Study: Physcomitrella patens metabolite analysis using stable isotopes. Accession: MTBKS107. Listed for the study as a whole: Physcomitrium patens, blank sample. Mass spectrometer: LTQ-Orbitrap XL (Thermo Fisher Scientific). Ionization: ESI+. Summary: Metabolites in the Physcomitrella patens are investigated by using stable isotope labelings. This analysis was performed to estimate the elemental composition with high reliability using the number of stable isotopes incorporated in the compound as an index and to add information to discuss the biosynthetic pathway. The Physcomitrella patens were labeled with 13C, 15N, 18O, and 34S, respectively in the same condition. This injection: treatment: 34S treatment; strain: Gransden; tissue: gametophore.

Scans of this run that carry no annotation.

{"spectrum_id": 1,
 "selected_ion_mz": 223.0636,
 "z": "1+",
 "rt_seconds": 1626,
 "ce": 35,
 "peakList": {"208.994": 9, "207.093": 100}}

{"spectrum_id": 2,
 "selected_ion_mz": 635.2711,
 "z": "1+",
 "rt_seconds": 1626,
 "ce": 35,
 "peakList": {"617.252": 100, "468.214": 7}}

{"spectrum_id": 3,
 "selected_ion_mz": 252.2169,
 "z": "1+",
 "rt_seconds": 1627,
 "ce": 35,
 "peakList": {"208.190": 3, "207.115": 100}}

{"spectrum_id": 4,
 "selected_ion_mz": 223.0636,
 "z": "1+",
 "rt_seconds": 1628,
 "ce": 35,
 "peakList": {"209.037": 10, "207.074": 100}}

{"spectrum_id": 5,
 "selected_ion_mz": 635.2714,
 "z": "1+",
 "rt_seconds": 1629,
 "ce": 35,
 "peakList": {"617.209": 100, "468.264": 7}}

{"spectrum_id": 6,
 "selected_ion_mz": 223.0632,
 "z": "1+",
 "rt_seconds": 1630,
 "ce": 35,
 "peakList": {"209.072": 9, "208.091": 18, "207.046": 100}}

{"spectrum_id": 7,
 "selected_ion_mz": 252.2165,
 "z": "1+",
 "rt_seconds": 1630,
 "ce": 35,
 "peakList": {"207.160": 100}}

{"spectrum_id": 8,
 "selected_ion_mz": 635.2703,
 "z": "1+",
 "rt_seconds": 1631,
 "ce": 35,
 "peakList": {"617.244": 100, "480.308": 3, "468.240": 8}}

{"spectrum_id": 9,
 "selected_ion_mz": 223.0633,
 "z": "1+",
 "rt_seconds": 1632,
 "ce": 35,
 "peakList": {"209.080": 9, "208.053": 20, "207.058": 100}}

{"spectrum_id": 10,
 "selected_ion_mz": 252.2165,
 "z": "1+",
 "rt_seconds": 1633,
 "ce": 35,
 "peakList": {"234.187": 4, "211.118": 6, "207.140": 100}}

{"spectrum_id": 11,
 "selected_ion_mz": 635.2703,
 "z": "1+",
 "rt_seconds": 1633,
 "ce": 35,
 "peakList": {"617.240": 100, "468.176": 7}}

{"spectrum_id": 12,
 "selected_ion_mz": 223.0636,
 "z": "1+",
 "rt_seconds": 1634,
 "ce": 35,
 "peakList": {"209.049": 7, "208.151": 15, "207.124": 100}}

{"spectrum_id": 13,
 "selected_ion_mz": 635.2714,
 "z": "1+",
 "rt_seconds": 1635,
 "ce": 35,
 "peakList": {"617.222": 100, "480.304": 3, "468.195": 8}}

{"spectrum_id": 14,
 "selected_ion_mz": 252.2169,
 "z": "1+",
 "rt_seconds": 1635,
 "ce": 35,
 "peakList": {"234.200": 4, "211.100": 9, "207.108": 100}}

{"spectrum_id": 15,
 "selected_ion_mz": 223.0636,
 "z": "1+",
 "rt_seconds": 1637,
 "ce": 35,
 "peakList": {"209.020": 10, "208.092": 20, "207.075": 100}}

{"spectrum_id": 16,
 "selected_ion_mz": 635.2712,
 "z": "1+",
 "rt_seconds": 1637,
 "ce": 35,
 "peakList": {"617.211": 100, "468.291": 7}}

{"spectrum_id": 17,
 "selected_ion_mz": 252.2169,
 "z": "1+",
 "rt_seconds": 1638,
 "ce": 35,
 "peakList": {"236.097": 3, "234.140": 7, "228.944": 3, "211.101": 16, "207.088": 100}}

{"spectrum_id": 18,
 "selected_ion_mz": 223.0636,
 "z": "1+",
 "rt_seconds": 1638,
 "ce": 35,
 "peakList": {"210.051": 10, "208.076": 100, "183.002": 11}}

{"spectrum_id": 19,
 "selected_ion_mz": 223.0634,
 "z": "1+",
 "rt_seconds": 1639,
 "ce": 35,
 "peakList": {"209.073": 10, "208.123": 22, "207.078": 100}}

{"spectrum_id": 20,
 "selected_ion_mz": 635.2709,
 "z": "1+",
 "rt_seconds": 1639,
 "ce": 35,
 "peakList": {"617.251": 100, "468.249": 8}}

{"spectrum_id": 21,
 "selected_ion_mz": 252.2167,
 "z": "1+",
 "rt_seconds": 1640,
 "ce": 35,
 "peakList": {"236.013": 9, "235.094": 4, "234.146": 8, "229.056": 10, "216.191": 3, "210.986": 36, "207.163": 100, "154.133": 4}}

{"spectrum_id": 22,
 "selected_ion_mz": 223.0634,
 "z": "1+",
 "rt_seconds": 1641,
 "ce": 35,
 "peakList": {"210.075": 9, "208.058": 100, "207.235": 12, "182.971": 10}}

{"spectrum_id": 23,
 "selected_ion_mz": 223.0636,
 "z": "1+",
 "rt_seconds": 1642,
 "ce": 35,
 "peakList": {"209.037": 10, "208.092": 18, "207.052": 100}}

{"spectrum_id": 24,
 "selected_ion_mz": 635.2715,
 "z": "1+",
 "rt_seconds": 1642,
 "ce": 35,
 "peakList": {"617.229": 100, "468.240": 9}}

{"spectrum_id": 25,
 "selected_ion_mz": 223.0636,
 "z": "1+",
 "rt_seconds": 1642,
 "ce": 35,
 "peakList": {"210.068": 9, "208.112": 100, "183.011": 10}}

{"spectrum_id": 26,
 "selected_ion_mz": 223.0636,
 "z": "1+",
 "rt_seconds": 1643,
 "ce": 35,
 "peakList": {"211.067": 8, "209.070": 100, "207.131": 3, "184.072": 3}}

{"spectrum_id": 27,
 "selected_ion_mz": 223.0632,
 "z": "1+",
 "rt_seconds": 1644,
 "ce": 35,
 "peakList": {"209.084": 9, "208.141": 19, "207.098": 100}}

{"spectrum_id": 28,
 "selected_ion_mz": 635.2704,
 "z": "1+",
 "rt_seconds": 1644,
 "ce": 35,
 "peakList": {"617.258": 100, "480.161": 3, "468.219": 9}}

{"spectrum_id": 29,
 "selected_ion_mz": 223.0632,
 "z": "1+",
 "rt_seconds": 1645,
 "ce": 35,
 "peakList": {"210.044": 10, "208.089": 100, "207.101": 8, "182.971": 10}}

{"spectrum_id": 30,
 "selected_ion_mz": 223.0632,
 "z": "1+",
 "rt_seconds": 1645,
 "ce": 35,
 "peakList": {"211.041": 10, "209.045": 100, "184.081": 3}}

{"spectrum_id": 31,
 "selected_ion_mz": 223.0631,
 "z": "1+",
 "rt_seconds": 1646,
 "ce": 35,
 "peakList": {"209.052": 10, "208.076": 19, "207.040": 100}}

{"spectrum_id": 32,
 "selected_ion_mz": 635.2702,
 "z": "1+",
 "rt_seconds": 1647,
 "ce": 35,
 "peakList": {"617.231": 100, "480.293": 3, "468.147": 8}}

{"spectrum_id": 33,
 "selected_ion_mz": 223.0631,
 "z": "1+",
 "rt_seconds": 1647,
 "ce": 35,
 "peakList": {"210.051": 10, "208.076": 100, "207.252": 10, "183.017": 10}}

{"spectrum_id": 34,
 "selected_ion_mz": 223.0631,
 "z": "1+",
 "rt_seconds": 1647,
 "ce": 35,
 "peakList": {"211.005": 10, "209.100": 100, "207.092": 3, "184.102": 3}}

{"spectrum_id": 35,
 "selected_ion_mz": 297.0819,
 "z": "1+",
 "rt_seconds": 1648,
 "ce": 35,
 "peakList": {"281.057": 100, "279.163": 6}}

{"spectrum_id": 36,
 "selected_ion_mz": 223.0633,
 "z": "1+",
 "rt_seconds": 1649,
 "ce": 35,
 "peakList": {"209.048": 10, "208.072": 19, "207.049": 100}}

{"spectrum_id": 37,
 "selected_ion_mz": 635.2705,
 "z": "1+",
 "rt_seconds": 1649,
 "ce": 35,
 "peakList": {"617.251": 100, "480.195": 3, "468.227": 9}}

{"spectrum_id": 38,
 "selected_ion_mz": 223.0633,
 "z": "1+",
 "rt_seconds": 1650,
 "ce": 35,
 "peakList": {"210.048": 11, "208.082": 100, "182.938": 9}}

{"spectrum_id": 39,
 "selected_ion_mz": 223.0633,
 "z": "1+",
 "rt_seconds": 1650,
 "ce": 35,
 "peakList": {"211.057": 10, "209.097": 100}}

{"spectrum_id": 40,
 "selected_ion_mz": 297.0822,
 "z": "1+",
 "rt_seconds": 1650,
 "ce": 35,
 "peakList": {"281.050": 100, "279.060": 5}}

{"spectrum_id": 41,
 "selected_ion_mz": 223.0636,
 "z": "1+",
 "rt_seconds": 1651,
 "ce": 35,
 "peakList": {"209.044": 10, "208.090": 19, "207.067": 100}}

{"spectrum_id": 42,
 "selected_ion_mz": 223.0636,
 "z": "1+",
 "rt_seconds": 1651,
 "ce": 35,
 "peakList": {"210.013": 10, "208.088": 100, "182.958": 11}}

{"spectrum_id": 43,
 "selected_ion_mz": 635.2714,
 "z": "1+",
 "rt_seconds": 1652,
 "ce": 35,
 "peakList": {"617.214": 100, "498.185": 4, "468.229": 8}}

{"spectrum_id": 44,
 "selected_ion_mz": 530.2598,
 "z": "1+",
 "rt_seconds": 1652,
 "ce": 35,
 "peakList": {"521.555": 6, "512.078": 19, "507.861": 3, "494.839": 6, "485.341": 3, "484.699": 3, "483.702": 5, "432.974": 3, "401.845": 3, "373.329": 3, "283.756": 6, "265.114": 7, "247.209": 100, "196.149": 3, "187.231": 4, "185.198": 5}}

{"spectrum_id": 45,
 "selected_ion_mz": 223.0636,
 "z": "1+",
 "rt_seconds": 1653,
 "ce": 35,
 "peakList": {"211.029": 10, "209.044": 100, "184.042": 4}}

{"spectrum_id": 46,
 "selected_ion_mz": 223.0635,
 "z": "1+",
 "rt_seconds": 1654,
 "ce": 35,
 "peakList": {"209.089": 10, "208.137": 19, "207.083": 100}}

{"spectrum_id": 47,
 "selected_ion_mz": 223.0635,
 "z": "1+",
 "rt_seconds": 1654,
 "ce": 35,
 "peakList": {"210.138": 10, "208.081": 100, "207.233": 9, "183.030": 11}}

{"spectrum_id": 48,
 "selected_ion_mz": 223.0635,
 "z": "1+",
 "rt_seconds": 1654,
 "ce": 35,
 "peakList": {"211.072": 11, "209.084": 100}}

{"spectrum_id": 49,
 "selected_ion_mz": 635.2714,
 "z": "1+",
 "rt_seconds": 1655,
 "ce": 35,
 "peakList": {"617.211": 100, "468.120": 7}}

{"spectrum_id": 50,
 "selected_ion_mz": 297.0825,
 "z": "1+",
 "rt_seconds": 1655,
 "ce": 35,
 "peakList": {"281.117": 100, "279.253": 5}}

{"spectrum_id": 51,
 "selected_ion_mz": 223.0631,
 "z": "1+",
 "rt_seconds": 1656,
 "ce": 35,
 "peakList": {"209.051": 9, "208.169": 21, "207.093": 100}}

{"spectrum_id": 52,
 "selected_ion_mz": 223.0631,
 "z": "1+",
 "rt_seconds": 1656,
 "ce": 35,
 "peakList": {"210.069": 9, "208.038": 100, "207.227": 9, "182.934": 10}}

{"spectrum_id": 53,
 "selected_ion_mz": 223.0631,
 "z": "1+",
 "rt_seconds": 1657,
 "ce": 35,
 "peakList": {"210.972": 9, "209.054": 100, "183.842": 4}}

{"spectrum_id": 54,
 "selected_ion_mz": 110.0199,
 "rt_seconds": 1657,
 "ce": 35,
 "peakList": {"106.103": 100, "105.031": 29, "81.967": 37, "68.918": 66}}

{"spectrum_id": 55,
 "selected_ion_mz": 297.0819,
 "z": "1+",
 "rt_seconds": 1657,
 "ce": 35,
 "peakList": {"281.044": 100, "279.194": 6}}

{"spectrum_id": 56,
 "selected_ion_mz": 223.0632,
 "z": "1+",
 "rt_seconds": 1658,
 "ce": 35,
 "peakList": {"209.023": 10, "208.090": 20, "207.087": 100}}

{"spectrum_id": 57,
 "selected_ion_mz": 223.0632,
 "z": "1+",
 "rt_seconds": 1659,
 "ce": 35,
 "peakList": {"210.042": 9, "208.104": 100, "207.096": 6, "183.002": 8}}

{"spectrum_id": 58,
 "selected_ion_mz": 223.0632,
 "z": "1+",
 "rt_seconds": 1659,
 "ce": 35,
 "peakList": {"211.063": 9, "209.064": 100, "183.986": 4}}

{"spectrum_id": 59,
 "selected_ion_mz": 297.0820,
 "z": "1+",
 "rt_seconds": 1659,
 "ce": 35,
 "peakList": {"281.076": 100, "279.266": 5}}

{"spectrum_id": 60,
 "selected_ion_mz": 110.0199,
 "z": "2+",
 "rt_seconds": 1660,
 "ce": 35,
 "peakList": {"98.470": 22, "89.617": 100}}

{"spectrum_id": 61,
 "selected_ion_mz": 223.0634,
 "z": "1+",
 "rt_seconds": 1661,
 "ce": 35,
 "peakList": {"209.055": 9, "208.155": 21, "207.069": 100}}

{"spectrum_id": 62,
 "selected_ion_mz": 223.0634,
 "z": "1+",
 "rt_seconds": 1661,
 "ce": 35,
 "peakList": {"210.046": 10, "208.101": 100, "183.025": 12}}

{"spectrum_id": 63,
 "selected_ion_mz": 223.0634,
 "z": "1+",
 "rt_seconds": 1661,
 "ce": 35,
 "peakList": {"211.135": 9, "209.045": 100}}
